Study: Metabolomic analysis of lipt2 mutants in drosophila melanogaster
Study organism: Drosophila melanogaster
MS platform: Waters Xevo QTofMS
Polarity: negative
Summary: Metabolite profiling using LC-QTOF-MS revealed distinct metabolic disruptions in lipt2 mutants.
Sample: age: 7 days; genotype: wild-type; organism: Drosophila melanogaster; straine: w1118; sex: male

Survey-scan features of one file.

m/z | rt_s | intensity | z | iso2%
102.955 | 436 | 1.1e1 | - | -
143.975 | 436 | 8.1e0 | - | -
88.990 | 436 | 3.0e0 | - | -
112.898 | 437 | 5.1e0 | - | -
168.835 | 437 | 2.0e0 | - | -
118.930 | 437 | 2.0e1 | - | -
101.935 | 437 | 8.1e0 | - | -
158.184 | 437 | 2.0e0 | - | -
202.095 | 438 | 1.7e1 | - | -
96.968 | 438 | 6.1e0 | - | -
320.999 | 438 | 3.0e0 | - | -
186.074 | 439 | 2.2e1 | - | -
161.940 | 439 | 4.6e0 | - | -
157.127 | 439 | 4.1e0 | - | -
153.867 | 439 | 6.1e0 | - | -
224.981 | 439 | 3.0e0 | - | -
119.033 | 440 | 2.3e1 | - | -
87.011 | 440 | 6.1e0 | - | -
129.058 | 440 | 5.1e0 | - | -
109.066 | 440 | 3.0e0 | - | -
85.027 | 440 | 2.0e0 | - | -
197.807 | 441 | 2.9e1 | - | -
99.043 | 441 | 1.1e1 | - | -
128.038 | 441 | 7.1e0 | - | -
83.051 | 441 | 3.0e0 | - | -
170.042 | 442 | 1.3e1 | - | -
166.995 | 442 | 3.0e1 | - | -
199.806 | 442 | 1.5e1 | - | -
219.040 | 442 | 8.6e0 | - | -
117.018 | 443 | 3.0e1 | - | -
71.014 | 443 | 4.1e0 | - | -
129.017 | 443 | 3.0e0 | - | -
195.809 | 444 | 3.1e1 | - | -
256.905 | 444 | 1.5e1 | - | -
73.032 | 444 | 6.7e0 | - | -
202.981 | 444 | 2.3e1 | - | -
280.945 | 444 | 1.2e1 | - | -
200.952 | 444 | 5.1e0 | - | -
399.049 | 445 | 2.5e1 | - | -
172.829 | 446 | 4.1e0 | - | -
250.956 | 446 | 4.1e0 | - | -
105.017 | 446 | 3.0e0 | - | -
88.041 | 447 | 1.4e1 | - | -
318.032 | 447 | 1.3e1 | - | -
160.937 | 447 | 6.1e0 | - | -
121.029 | 447 | 4.1e0 | - | -
125.039 | 447 | 4.1e0 | - | -
256.076 | 448 | 3.1e1 | - | -
108.902 | 448 | 2.6e1 | - | -
153.870 | 448 | 8.1e0 | - | -
156.101 | 448 | 4.1e0 | - | -
131.033 | 448 | 3.0e0 | - | -
362.975 | 449 | 2.0e0 | - | -
255.079 | 449 | 1.3e1 | - | -
170.833 | 449 | 3.0e0 | - | -
212.979 | 450 | 2.1e1 | - | -
117.013 | 450 | 2.0e1 | - | -
136.892 | 450 | 1.9e1 | - | -
268.966 | 450 | 1.0e1 | - | -
202.088 | 451 | 2.1e1 | - | -
186.076 | 451 | 1.5e1 | - | -
142.024 | 451 | 1.4e1 | - | -
144.975 | 451 | 9.8e0 | - | -
131.944 | 451 | 8.1e0 | - | -
155.863 | 451 | 6.8e0 | - | -
112.037 | 451 | 4.1e0 | - | -
200.096 | 451 | 2.2e1 | - | -
89.024 | 451 | 1.6e1 | - | -
171.064 | 451 | 1.3e1 | - | -
198.959 | 451 | 1.1e1 | - | -
172.963 | 451 | 1.1e1 | - | -
94.930 | 451 | 7.1e0 | - | -
114.059 | 452 | 5.1e0 | - | -
132.946 | 453 | 3.2e1 | - | -
157.994 | 453 | 2.3e1 | - | -
238.984 | 453 | 7.1e0 | - | -
110.022 | 453 | 5.1e0 | - | -
155.006 | 453 | 4.1e0 | - | -
88.041 | 453 | 3.0e0 | - | -
119.031 | 453 | 1.8e1 | - | -
103.037 | 454 | 3.0e0 | - | -
127.041 | 455 | 1.6e1 | - | -
218.013 | 455 | 8.6e0 | - | -
94.926 | 455 | 7.9e0 | - | -
74.942 | 456 | 8.1e0 | - | -
101.935 | 456 | 9.1e0 | - | -
191.021 | 456 | 5.1e0 | - | -
83.052 | 456 | 5.1e0 | - | -
61.989 | 456 | 3.0e0 | - | -
114.928 | 456 | 3.0e0 | - | -
128.957 | 457 | 2.7e1 | - | -
60.016 | 457 | 9.1e0 | - | -
99.043 | 458 | 8.1e0 | - | -
128.046 | 458 | 2.5e0 | - | -
144.971 | 458 | 1.0e1 | - | -
221.003 | 458 | 3.0e0 | - | -
112.986 | 459 | 2.8e1 | - | -
116.972 | 459 | 1.9e1 | - | -
168.840 | 459 | 4.1e0 | - | -
145.009 | 460 | 9.1e0 | - | -
159.286 | 460 | 2.0e0 | - | -
132.943 | 460 | 2.5e1 | - | -
181.069 | 460 | 2.5e1 | - | -
128.960 | 461 | 3.0e1 | - | -
134.943 | 461 | 1.7e1 | - | -
133.011 | 461 | 1.5e1 | - | -
110.898 | 461 | 1.2e1 | - | -
145.048 | 461 | 9.1e0 | - | -
92.927 | 461 | 9.1e0 | - | -
120.927 | 461 | 8.5e0 | - | -
119.035 | 462 | 2.7e1 | - | -
116.929 | 462 | 1.2e1 | - | -
102.955 | 462 | 8.1e0 | - | -
114.053 | 462 | 3.0e0 | - | -
228.052 | 463 | 2.0e1 | - | -
144.975 | 463 | 1.3e1 | - | -
74.939 | 463 | 9.1e0 | - | -
194.090 | 464 | 6.1e0 | - | -
73.027 | 464 | 2.0e0 | - | -
128.956 | 465 | 2.2e1 | - | -
129.010 | 465 | 4.1e0 | - | -
88.985 | 465 | 4.2e0 | - | -
116.976 | 466 | 1.9e1 | - | -
68.049 | 466 | 6.1e0 | - | -
159.943 | 466 | 4.2e0 | - | -
118.967 | 467 | 7.4e0 | - | -
129.057 | 467 | 6.8e0 | - | -
112.902 | 467 | 4.1e0 | - | -
353.999 | 467 | 3.0e0 | - | -
319.987 | 468 | 1.5e1 | - | -
112.042 | 468 | 8.1e0 | - | -
346.047 | 468 | 7.1e0 | - | -
83.052 | 468 | 5.1e0 | - | -
282.032 | 469 | 2.8e1 | - | -
199.802 | 469 | 2.0e1 | - | -
376.946 | 469 | 2.0e1 | - | -
124.008 | 469 | 1.8e1 | - | -
202.095 | 469 | 1.7e1 | - | -
172.828 | 469 | 4.1e0 | - | -
115.006 | 470 | 1.2e1 | - | -
180.924 | 470 | 7.1e0 | - | -
178.958 | 470 | 6.1e0 | - | -
110.902 | 471 | 1.5e1 | - | -
101.025 | 471 | 9.7e0 | - | -
120.924 | 471 | 6.1e0 | - | -
192.957 | 471 | 5.9e0 | - | -
154.919 | 471 | 5.1e0 | - | -
127.041 | 472 | 9.9e0 | - | -
201.024 | 472 | 7.1e0 | - | -
192.020 | 472 | 3.0e0 | - | -
200.097 | 472 | 2.5e1 | - | -
280.131 | 472 | 2.4e1 | - | -
763.972 | 472 | 2.0e1 | - | -
160.939 | 472 | 5.5e0 | - | -
195.812 | 473 | 3.7e1 | - | -
362.499 | 473 | 1.2e1 | - | -
344.018 | 473 | 7.1e0 | - | -
74.942 | 474 | 8.1e0 | - | -
115.001 | 474 | 1.1e1 | - | -
199.807 | 475 | 2.5e1 | - | -
118.929 | 475 | 2.2e1 | - | -
353.997 | 475 | 3.0e0 | - | -
128.960 | 476 | 2.0e1 | - | -
108.900 | 476 | 1.8e1 | - | -
282.132 | 476 | 1.0e1 | - | -
202.989 | 477 | 1.9e1 | - | -
168.835 | 477 | 4.1e0 | - | -
142.023 | 477 | 1.4e1 | - | -
131.942 | 477 | 1.2e1 | - | -
68.053 | 477 | 4.1e0 | - | -
132.860 | 477 | 3.0e0 | - | -
74.938 | 478 | 8.1e0 | - | -
114.055 | 478 | 5.1e0 | - | -
147.024 | 478 | 3.0e0 | - | -
263.967 | 478 | 3.0e0 | - | -
228.165 | 479 | 8.2e0 | - | -
192.954 | 479 | 6.1e0 | - | -
181.069 | 479 | 2.9e1 | - | -
99.042 | 479 | 5.1e0 | - | -
116.972 | 480 | 2.1e1 | - | -
346.050 | 480 | 3.1e0 | - | -
73.028 | 480 | 3.0e0 | - | -
120.929 | 481 | 7.1e0 | - | -
192.102 | 481 | 5.1e0 | - | -
133.952 | 481 | 3.0e0 | - | -
181.073 | 481 | 2.1e1 | - | -
133.012 | 481 | 1.1e1 | - | -
132.945 | 482 | 3.0e1 | - | -
108.904 | 482 | 2.2e1 | - | -
112.894 | 482 | 6.1e0 | - | -
147.064 | 482 | 5.1e0 | - | -
162.938 | 483 | 5.1e0 | - | -
192.960 | 483 | 5.1e0 | - | -
90.997 | 484 | 3.0e0 | - | -
110.898 | 484 | 2.3e1 | - | -
350.058 | 484 | 1.3e1 | - | -
159.070 | 484 | 1.1e1 | - | -
99.046 | 484 | 7.1e0 | - | -
74.942 | 484 | 7.1e0 | - | -
117.054 | 484 | 5.1e0 | - | -
